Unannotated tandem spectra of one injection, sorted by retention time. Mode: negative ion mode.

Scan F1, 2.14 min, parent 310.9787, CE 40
mz,intensity
57.0339,3
85.0283,14
87.0075,21
110.0247,3
111.0076,82
129.0191,3
146.9616,3
173.0101,5
174.9570,5
191.0190,100
204.9771,4
243.0648,7
248.9658,11
300.9878,6

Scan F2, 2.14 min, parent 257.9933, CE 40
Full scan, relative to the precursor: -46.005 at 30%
mz,intensity
52.0572,6
102.1106,5
128.0359,17
156.9594,8
183.9944,22
211.9871,46
214.1153,100
221.8444,11
257.9960,9

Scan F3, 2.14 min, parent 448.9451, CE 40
mz,intensity
87.0084,37
111.0090,29
148.9832,17
166.9470,19
191.0201,21
215.9861,84
216.0122,22
218.9913,24
230.9874,19
234.9873,28
237.0019,16
240.9709,73
282.9844,20
344.9816,100

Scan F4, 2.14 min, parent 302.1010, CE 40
mz,intensity
171.9990,33
195.7900,30
215.9570,28
215.9883,95
242.0830,100
292.2326,42
297.2428,32

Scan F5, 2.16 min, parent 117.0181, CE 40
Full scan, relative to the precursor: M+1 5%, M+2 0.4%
mz,intensity
116.9282,100

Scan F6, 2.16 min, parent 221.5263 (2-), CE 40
mz,intensity
59.0130,10
62.4178,9
92.9945,45
113.0018,28
150.9482,9
156.9925,13
174.9203,9
176.9993,14
190.9978,10
192.9305,21
206.0237,13
214.3683,100
300.9882,29
327.9226,9

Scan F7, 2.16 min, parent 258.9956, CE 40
mz,intensity
78.9582,6
85.0283,15
87.0075,41
96.9595,7
102.9484,7
111.0076,83
126.9889,10
129.0195,5
146.9392,6
154.9824,15
169.0000,9
173.0090,5
191.0190,100
213.0012,20

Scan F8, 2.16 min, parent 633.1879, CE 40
mz,intensity
65.0714,43
234.9576,46
247.9542,52
300.9992,100
445.1425,49

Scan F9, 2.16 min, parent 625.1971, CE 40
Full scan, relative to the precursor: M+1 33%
mz,intensity
60.5156,32
62.2316,37
62.4695,33
112.2938,32
168.7311,34
221.5409,71
221.5621,71
261.1105,31
300.9908,100
429.6434,36
557.5883,33

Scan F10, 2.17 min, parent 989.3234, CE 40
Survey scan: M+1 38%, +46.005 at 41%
mz,intensity
300.9791,100
340.3389,17
487.6890,20
682.8927,19
710.6227,23

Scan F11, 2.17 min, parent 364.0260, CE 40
mz,intensity
87.0080,33
150.0177,44
151.1056,16
168.8901,16
171.1996,15
213.0026,17
218.0123,100
260.0171,42
300.9735,21
301.0052,25
331.1463,17
364.0262,41

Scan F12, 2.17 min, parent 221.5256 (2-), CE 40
mz,intensity
59.0131,15
62.4223,12
92.9947,64
101.0239,14
113.0022,42
156.9933,14
161.0468,14
191.0003,11
192.9306,17
206.0233,13
214.1895,100
214.2154,45
300.9873,39
409.3644,12

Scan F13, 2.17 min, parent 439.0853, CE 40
mz,intensity
78.9587,21
96.9591,84
96.9684,100
300.9757,71
301.0166,38

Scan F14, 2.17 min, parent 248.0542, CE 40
mz,intensity
96.9589,99
96.9695,25
128.0355,46
143.0352,26
163.0401,27
180.0662,100
204.1074,18
217.1814,38
217.2231,31
221.1836,21
248.0558,30

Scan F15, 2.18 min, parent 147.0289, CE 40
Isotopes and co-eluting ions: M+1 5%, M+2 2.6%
mz,intensity
56.0287,61
62.4042,100
64.2010,66
115.3663,62

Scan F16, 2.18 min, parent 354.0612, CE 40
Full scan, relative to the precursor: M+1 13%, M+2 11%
mz,intensity
80.9649,35
92.9242,9
119.9531,8
128.0356,15
143.0470,26
179.0482,13
202.9492,8
217.0753,61
225.0205,10
285.9467,11
300.9863,20
336.0575,11
354.0613,100

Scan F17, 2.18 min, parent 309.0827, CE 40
mz,intensity
59.0127,27
59.0537,15
66.8850,15
80.9643,22
146.0813,72
183.0097,16
195.7730,17
217.2038,100
217.2302,37
222.9889,16
300.9826,29
309.0809,35

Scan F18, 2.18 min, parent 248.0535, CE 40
mz,intensity
65.0343,17
96.9589,100
119.0497,19
128.0359,50
161.8841,19
163.0406,20
180.0679,81
201.9607,19
217.1876,41
217.2309,24

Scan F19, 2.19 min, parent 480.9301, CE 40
mz,intensity
78.9200,28
158.9386,39
184.2324,29
300.9953,100
376.9268,60
480.9350,62

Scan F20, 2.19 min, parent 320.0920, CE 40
mz,intensity
57.8790,29
58.3125,27
61.1102,30
159.0476,39
162.7142,30
162.8925,32
215.6061,38
215.6441,71
215.6824,100
221.5361,58
221.5582,76
300.9923,48

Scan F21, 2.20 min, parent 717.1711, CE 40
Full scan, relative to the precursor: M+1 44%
mz,intensity
171.0148,21
213.0023,32
219.1809,46
219.2010,47
220.0752,21
300.9835,100
301.0378,25
395.4392,21
709.5635,24

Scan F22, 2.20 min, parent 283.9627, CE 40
mz,intensity
55.5845,26
103.3043,34
209.9037,32
216.3361,100
216.3710,46
221.5411,68
221.5625,55
283.9648,48

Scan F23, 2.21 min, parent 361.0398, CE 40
mz,intensity
111.0084,18
124.1663,8
146.8110,8
191.0221,28
214.8811,100
267.1828,7
300.9762,15
307.8629,8
311.2729,7

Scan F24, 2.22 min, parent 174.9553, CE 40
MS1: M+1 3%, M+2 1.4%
mz,intensity
117.0180,3
118.9650,29
146.9600,100
160.9754,2
174.9553,15

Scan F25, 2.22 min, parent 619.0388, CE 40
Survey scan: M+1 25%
mz,intensity
98.9400,6
119.8425,6
138.0781,6
148.9450,6
214.0431,6
214.0648,100
271.1905,6
300.9982,29
364.7162,6

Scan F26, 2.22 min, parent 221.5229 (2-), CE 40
mz,intensity
59.0130,19
71.0130,18
84.9637,14
92.9945,100
101.0237,21
113.0020,53
150.9478,21
152.9183,13
156.9926,16
161.0456,14
176.9069,16
192.9309,35
218.0155,87
301.0033,18

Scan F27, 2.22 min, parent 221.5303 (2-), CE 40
mz,intensity
59.0130,17
62.4737,30
92.9948,100
94.8517,15
101.0243,21
113.0010,64
150.9476,16
156.9927,20
190.9992,18
192.9306,34
206.0242,23
300.9928,86
346.7627,16
400.9516,15

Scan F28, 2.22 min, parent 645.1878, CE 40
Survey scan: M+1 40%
mz,intensity
122.0615,9
215.7951,100
240.1557,10
300.9754,19
301.0124,17
439.6765,10

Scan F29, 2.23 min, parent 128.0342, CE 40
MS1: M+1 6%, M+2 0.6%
mz,intensity
53.1257,80
61.0867,92
62.3868,100
73.7661,76
81.7585,86

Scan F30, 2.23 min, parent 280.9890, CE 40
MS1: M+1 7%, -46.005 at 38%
mz,intensity
86.9688,14
87.0076,100
126.9893,17
127.0017,43
148.9825,14
151.0004,15
169.0112,12
176.9046,13
176.9775,56
190.9929,13
194.9906,18
213.0013,52
234.9836,19
280.9892,37

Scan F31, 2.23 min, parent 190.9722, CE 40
mz,intensity
57.0333,5
85.0283,21
87.0075,36
111.0076,100
129.0182,8
173.0083,4

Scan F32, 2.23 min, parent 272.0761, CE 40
mz,intensity
128.0351,17
143.0464,17
204.0894,30
215.0609,100

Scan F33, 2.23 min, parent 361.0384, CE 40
mz,intensity
89.9271,12
111.0083,29
191.0213,36
217.2153,100
301.0012,22
337.3055,13

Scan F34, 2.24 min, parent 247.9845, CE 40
mz,intensity
96.9589,100
99.0552,13
128.0356,49
180.0661,66
201.9603,14
217.2000,39
217.2535,15

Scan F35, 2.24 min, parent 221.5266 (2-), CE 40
mz,intensity
59.0128,20
75.8413,16
83.3179,15
92.9949,100
113.0008,70
150.9490,24
156.9917,16
192.9300,45
206.0233,20
236.0763,14
300.9716,17
301.0043,16
350.7086,14
407.4055,16

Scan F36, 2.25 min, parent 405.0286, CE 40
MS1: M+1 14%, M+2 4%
mz,intensity
57.0333,2
85.0283,12
87.0075,21
111.0076,78
129.0181,4
173.0081,4
191.0191,100
405.0285,4

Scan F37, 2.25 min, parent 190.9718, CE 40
mz,intensity
57.0333,4
85.0283,21
87.0075,37
111.0075,100
129.0182,7
173.0082,4

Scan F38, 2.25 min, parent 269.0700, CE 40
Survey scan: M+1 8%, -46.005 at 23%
mz,intensity
89.0061,37
101.0064,12
104.9650,10
114.9515,10
149.0283,26
167.0372,61
172.9775,17
182.8198,10
200.9733,31
219.0636,11
269.0704,100

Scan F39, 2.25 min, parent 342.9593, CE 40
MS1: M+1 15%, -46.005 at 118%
mz,intensity
59.0130,69
71.0130,43
87.0078,35
89.0236,56
91.0278,30
111.0085,43
142.9669,76
191.0209,68
210.9555,61
295.9404,29
296.9583,100
299.0000,32
300.9686,67
301.0121,91

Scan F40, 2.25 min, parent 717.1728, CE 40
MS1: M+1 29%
mz,intensity
137.8550,31
143.1710,34
300.9784,100
301.0146,51
349.0226,36
402.6878,37
422.6777,33
446.0395,32
600.3530,32

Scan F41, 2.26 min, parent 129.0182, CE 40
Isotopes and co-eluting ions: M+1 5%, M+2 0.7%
mz,intensity
62.4004,100
66.7146,47
69.2920,51
79.0800,49

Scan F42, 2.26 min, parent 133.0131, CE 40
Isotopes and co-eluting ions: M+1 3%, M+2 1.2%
mz,intensity
53.5256,60
62.3902,100
62.6225,68
72.6513,56
82.4897,59
102.0697,49
111.4876,66

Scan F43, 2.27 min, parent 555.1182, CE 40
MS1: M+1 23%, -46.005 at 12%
mz,intensity
87.0083,79
210.0390,22
213.0038,99
268.8474,24
300.9897,100
387.1903,27
398.9922,23

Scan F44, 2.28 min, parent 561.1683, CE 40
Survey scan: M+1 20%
mz,intensity
62.3756,22
122.4821,22
217.4597,100
217.4855,53
300.9821,39
530.5179,22
561.1742,85

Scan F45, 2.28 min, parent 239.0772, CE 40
mz,intensity
57.0332,40
72.9923,57
96.9593,56
151.0419,55
161.8868,48
166.9116,100
175.0192,44
195.0288,65
210.8971,64
221.0098,47

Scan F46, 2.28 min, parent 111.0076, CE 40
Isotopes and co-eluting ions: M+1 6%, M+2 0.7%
mz,intensity
54.4137,58
62.3891,59
66.3275,56
97.9711,54
111.0083,100

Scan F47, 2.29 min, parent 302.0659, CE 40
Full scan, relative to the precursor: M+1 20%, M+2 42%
mz,intensity
124.0888,45
158.9422,57
242.0830,100

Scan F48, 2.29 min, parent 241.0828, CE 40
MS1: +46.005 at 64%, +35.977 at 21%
mz,intensity
75.9796,17
111.0085,22
115.8829,16
173.0086,22
173.0821,40
241.0831,100

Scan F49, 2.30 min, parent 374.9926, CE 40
mz,intensity
111.0084,11
191.0223,25
215.2000,100
229.0162,9
270.9854,31
300.9699,16
301.0065,19
374.9934,12

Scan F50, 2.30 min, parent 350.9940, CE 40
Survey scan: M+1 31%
mz,intensity
54.0142,28
87.0081,83
136.9859,65
215.1772,100
215.2157,66
224.8418,32
300.9861,67
308.7648,34
350.9961,47

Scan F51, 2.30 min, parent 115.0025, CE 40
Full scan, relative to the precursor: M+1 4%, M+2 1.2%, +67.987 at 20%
mz,intensity
57.4080,100
60.9107,82
63.0404,100
63.6823,96
81.0659,81

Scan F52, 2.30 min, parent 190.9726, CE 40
mz,intensity
57.0333,4
67.0176,2
85.0283,23
87.0075,37
111.0076,100
129.0182,7
173.0085,3

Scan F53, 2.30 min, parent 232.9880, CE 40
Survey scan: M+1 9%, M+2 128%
mz,intensity
78.9584,6
91.1064,4
94.9929,5
96.9597,8
96.9687,12
107.8913,5
136.9217,5
145.0076,87
161.0040,10
164.9274,6
170.0031,5
188.9978,69
214.9166,8
232.9877,100

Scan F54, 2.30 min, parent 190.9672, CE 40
mz,intensity
57.0334,4
85.0283,22
87.0075,38
111.0076,100
129.0182,7
173.0085,4

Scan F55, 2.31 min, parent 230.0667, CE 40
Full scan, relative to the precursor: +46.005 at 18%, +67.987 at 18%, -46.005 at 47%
mz,intensity
70.0079,30
98.0245,50
99.9254,89
102.0556,92
128.0355,35
168.0676,43
185.9281,54
211.9577,60
217.7459,38
217.7593,38
230.0692,100

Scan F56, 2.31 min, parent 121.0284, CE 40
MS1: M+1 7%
mz,intensity
58.4333,6
62.3845,9
87.5440,7
91.1766,6
93.2612,6
112.0130,6
114.9090,6
121.0283,100

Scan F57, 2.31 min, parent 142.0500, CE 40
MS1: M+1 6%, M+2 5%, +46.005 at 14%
mz,intensity
62.3654,100
63.5393,65
66.3424,72
102.7968,79

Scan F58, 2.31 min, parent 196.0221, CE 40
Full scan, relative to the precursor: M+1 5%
mz,intensity
128.0342,100
160.8417,3
168.0162,2

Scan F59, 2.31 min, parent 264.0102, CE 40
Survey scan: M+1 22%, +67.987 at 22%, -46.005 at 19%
mz,intensity
53.9020,14
83.9037,13
125.9976,14
128.0344,100
180.0687,15
196.0248,30
196.7935,15
218.0069,33
251.7207,13
261.7650,15

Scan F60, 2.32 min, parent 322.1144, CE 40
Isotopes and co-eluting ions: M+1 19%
mz,intensity
200.9405,13
215.8244,100
215.8497,23
300.9682,16
301.0048,34

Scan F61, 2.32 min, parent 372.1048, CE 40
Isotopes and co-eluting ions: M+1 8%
mz,intensity
79.8706,5
128.0343,100
151.0103,5
216.7684,38
300.9747,7

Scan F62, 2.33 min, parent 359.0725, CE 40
mz,intensity
115.0024,100
217.7791,18
228.0118,20
300.9926,33
313.2454,18

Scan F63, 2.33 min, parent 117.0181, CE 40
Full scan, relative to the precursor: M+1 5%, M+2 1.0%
mz,intensity
62.3828,100
92.2654,70

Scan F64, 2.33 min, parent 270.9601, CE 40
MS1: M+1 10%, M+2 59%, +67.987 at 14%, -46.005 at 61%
mz,intensity
87.0084,50
100.9110,13
105.0043,13
127.0011,15
133.0146,24
166.9508,53
169.0136,16
184.9621,50
186.9317,16
215.1004,64
215.1267,100
270.9606,27

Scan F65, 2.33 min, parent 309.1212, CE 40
mz,intensity
58.0784,8
77.9287,8
146.0810,49
178.2204,9
217.1209,8
300.9851,51
309.1170,100

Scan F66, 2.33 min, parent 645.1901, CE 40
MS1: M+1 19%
mz,intensity
215.1885,100
215.2153,46
220.9260,14
300.9676,19
301.0038,36
531.0831,14

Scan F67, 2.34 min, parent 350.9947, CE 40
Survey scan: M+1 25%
mz,intensity
87.0080,100
209.1523,46
246.9847,61
301.0061,95

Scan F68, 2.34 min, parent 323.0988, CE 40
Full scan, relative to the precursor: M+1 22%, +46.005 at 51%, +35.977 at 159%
mz,intensity
59.0130,56
78.9584,83
185.9720,45
218.9877,45
269.0341,41
285.9978,46
323.1006,100

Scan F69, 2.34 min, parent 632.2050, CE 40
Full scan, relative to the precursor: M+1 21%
mz,intensity
50.8083,17
62.3823,25
72.1182,15
74.6176,16
98.4266,19
140.7901,19
151.2133,16
169.4141,14
216.9122,100
301.0002,35

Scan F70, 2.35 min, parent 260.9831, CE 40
mz,intensity
71.0133,48
118.9411,41
119.0504,43
126.9491,93
129.0137,61
135.0456,53
163.0408,78
170.9392,62
173.0049,83
181.0518,100
199.0067,30
204.9231,36
216.9943,69
260.9830,68

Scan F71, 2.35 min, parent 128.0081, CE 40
mz,intensity
62.4042,100
68.7034,82

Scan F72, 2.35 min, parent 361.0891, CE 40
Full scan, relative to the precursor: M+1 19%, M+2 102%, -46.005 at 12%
mz,intensity
94.8567,15
117.0186,100
146.9158,16
214.0962,17
300.9655,18
301.0009,49

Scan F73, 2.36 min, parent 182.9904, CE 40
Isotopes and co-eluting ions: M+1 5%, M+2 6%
mz,intensity
71.0127,38
94.9161,3
115.0026,100
115.0404,3
116.9956,2
121.0271,2
124.0152,7
137.0212,10
138.9069,3
139.0397,3
139.0598,3
168.0055,12

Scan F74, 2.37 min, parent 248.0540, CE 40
mz,intensity
78.9582,6
96.9589,100
119.0496,8
128.0343,55
163.0412,13
180.0659,63
201.9611,15
202.0503,12
217.8951,24
217.9209,8
237.1072,5
248.0570,13

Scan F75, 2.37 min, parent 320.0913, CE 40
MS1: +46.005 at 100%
mz,intensity
84.9772,52
128.0357,100
286.1080,68

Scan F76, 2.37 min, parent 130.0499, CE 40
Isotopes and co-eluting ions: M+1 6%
mz,intensity
60.3492,92
62.3652,100
70.0854,74
74.4540,78
74.8694,83
78.2027,80
81.5053,88
85.8072,79

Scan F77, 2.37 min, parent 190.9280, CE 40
mz,intensity
57.0334,4
67.0177,2
85.0283,21
87.0075,36
102.9475,6
111.0076,100
129.0182,8
146.9375,3
173.0083,4

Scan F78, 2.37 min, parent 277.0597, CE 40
mz,intensity
61.9103,42
71.0128,53
139.0011,100
159.0370,41
171.2035,44

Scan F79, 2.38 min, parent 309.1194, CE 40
mz,intensity
59.0130,12
111.9796,10
132.1392,10
146.0833,35
215.0229,55
215.0497,52
301.0072,18
309.1164,100

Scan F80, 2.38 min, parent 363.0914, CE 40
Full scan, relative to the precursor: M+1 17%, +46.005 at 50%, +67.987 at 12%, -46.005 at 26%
mz,intensity
59.0128,22
135.0485,21
177.1859,24
185.1879,27
209.0066,22
219.7487,38
219.7732,54
229.2700,25
295.1075,100
300.9986,30
317.0885,28

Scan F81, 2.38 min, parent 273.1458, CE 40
mz,intensity
62.0871,16
117.0196,15
136.9843,100
172.9781,15
204.9722,60

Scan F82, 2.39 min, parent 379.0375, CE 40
mz,intensity
126.0656,26
139.9625,29
146.9617,29
174.9578,29
208.2231,28
214.8224,100
214.8587,28
214.9041,29
243.0643,31
300.9562,24
301.0031,51
304.1621,29
333.0345,38
341.1131,66

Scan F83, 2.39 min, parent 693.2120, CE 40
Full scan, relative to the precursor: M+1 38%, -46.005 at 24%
mz,intensity
104.9569,40
151.0417,48
175.0375,49
291.2128,46
300.9836,100
317.2006,43
339.1956,46
364.7167,47
400.7674,54
511.9877,49

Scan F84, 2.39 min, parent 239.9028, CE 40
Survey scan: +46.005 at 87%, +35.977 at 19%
mz,intensity
69.9252,14
103.9196,15
128.0353,33
135.1776,14
172.0624,27
181.8973,63
183.9128,100
220.1972,67

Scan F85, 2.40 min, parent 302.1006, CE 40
mz,intensity
78.9586,54
128.0348,51
151.0259,47
191.8550,44
213.0836,46
242.0804,100

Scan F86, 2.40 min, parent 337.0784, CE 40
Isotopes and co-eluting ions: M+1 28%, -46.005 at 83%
mz,intensity
82.9870,28
85.9701,33
174.0179,68
203.7875,30
268.9624,34
297.2897,31
300.9883,55
337.0830,100

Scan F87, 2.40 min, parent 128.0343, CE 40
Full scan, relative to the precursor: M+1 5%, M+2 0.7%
mz,intensity
62.3734,100
68.7622,77
79.5275,91
83.3437,87
95.3778,78
114.9574,86

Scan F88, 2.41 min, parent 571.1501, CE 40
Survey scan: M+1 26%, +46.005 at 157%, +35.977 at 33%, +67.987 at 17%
mz,intensity
300.9826,70
301.0279,44
332.6809,45
494.8416,45
503.1675,100

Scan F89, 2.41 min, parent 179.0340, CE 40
mz,intensity
59.0125,8
71.0132,5
75.0079,3
78.9584,2
87.0083,4
89.0239,5
90.9969,37
92.9948,8
122.9594,3
134.9870,100
136.0160,3
150.9533,10
161.0462,4
179.0372,9

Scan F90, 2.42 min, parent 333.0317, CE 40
mz,intensity
87.0082,100
89.0237,95
110.0240,53
111.0088,42
143.8310,39
158.0358,43
172.9962,42
200.9911,87
265.0434,43
301.0063,56

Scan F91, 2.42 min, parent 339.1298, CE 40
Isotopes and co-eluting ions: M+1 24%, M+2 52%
mz,intensity
59.0129,63
94.9946,33
339.1333,100

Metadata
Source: Triticum aestivum
Mass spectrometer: Thermo Q Exactive HF-X Orbitrap
Preparation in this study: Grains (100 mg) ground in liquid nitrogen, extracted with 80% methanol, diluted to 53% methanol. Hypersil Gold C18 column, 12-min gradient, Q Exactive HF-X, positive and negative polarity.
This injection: method: negative polarity, C18; extract: 80% methanol; material: grain; strain: Zhoumai 22; chromatography: Reversed phase; Thermo Hypersil GOLD C18 (100 x 2.1mm, 1.9um)
Data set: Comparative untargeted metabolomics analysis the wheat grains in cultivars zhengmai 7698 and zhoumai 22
